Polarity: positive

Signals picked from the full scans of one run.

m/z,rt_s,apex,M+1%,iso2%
84.960,384,2.2e4,-,-
110.008,384,1.3e4,15,16
277.216,384,8.7e3,-,-
272.933,384,4.9e3,-,-
185.115,384,4.6e3,-,-
198.939,384,4.5e3,-,-
142.976,384,2.2e4,-,-
143.996,384,1.3e4,-,-
303.231,384,1.2e4,20,-
255.945,384,7.7e3,-,-
626.380,384,7.7e3,-,-
128.018,384,6.0e3,-,-
534.387,384,5.5e3,-,-
125.085,384,5.4e3,-,-
603.535,384,4.0e3,-,-
147.036,384,3.8e3,-,-
217.104,384,3.6e3,-,-
123.040,385,9.8e3,-,-
167.012,385,9.1e3,-,-
239.966,385,5.5e3,-,-
548.406,385,4.9e3,-,-
73.532,385,4.1e3,-,-
229.139,385,3.7e3,-,-
232.927,385,3.7e3,-,-
371.267,385,7.9e3,47,-
134.116,385,4.5e3,-,-
236.999,385,3.9e3,-,-
139.017,385,3.7e3,-,-
234.040,385,3.7e3,-,-
301.073,386,4.0e3,-,-
536.227,386,4.6e3,-,-
510.354,386,1.7e4,22,-
301.610,386,4.4e3,-,-
629.312,386,2.7e4,26,-
260.133,386,1.6e4,-,-
480.705,386,9.7e3,-,-
544.758,387,1.6e4,-,-
498.231,387,9.3e3,-,-
331.124,387,8.5e3,32,-
539.280,387,8.3e3,51,-
644.261,387,7.3e3,-,-
308.294,387,6.2e3,-,-
645.277,387,5.5e3,-,-
623.297,387,2.4e4,30,-
314.642,387,1.3e4,44,-
512.313,387,7.7e3,96,-
331.622,387,7.1e3,38,-
372.345,387,6.1e3,-,-
422.300,387,6.0e3,-,-
612.318,387,5.6e3,-,-
628.288,387,5.3e3,-,-
368.353,387,4.8e3,-,-
591.797,387,4.6e3,-,-
282.652,387,1.5e4,30,-
290.639,387,1.1e4,36,-
552.822,387,1.1e4,-,-
836.501,387,8.3e3,92,-
583.812,387,6.5e3,51,-
844.486,387,4.8e3,109,-
470.289,387,4.2e3,73,-
478.278,388,2.9e4,41,-
373.872,388,1.6e4,56,-
955.547,388,1.4e4,50,19
590.330,388,1.4e4,35,-
271.650,388,1.1e4,-,-
794.013,388,7.7e3,108,-
578.278,388,5.1e3,-,-
148.531,388,4.6e3,-,-
757.921,388,4.6e3,92,-
252.152,388,4.0e3,-,-
273.667,388,1.8e4,25,-
805.000,388,1.0e4,111,-
435.224,388,7.2e3,-,-
159.947,388,5.1e3,-,-
543.328,388,4.9e3,51,-
713.439,388,4.5e3,-,-
560.802,388,4.3e3,-,-
512.648,388,4.3e3,-,-
136.930,388,4.2e3,-,-
548.813,388,3.6e3,95,-
184.073,388,2.7e4,-,-
533.342,388,2.6e4,101,-
280.959,388,1.5e4,-,-
550.316,388,1.5e4,47,-
518.777,388,1.4e4,-,-
510.286,388,1.4e4,62,-
528.363,388,1.4e4,-,-
477.778,388,1.3e4,-,-
759.971,388,1.3e4,36,-
770.968,388,1.2e4,100,-
875.586,388,9.4e3,41,-
562.310,388,9.1e3,-,-
288.638,388,7.2e3,-,-
525.573,388,6.0e3,-,-
810.440,388,5.9e3,75,-
288.141,388,5.9e3,-,-
778.942,388,5.6e3,88,-
387.195,388,5.2e3,-,-
368.545,388,4.9e3,73,-
512.661,388,4.7e3,-,-
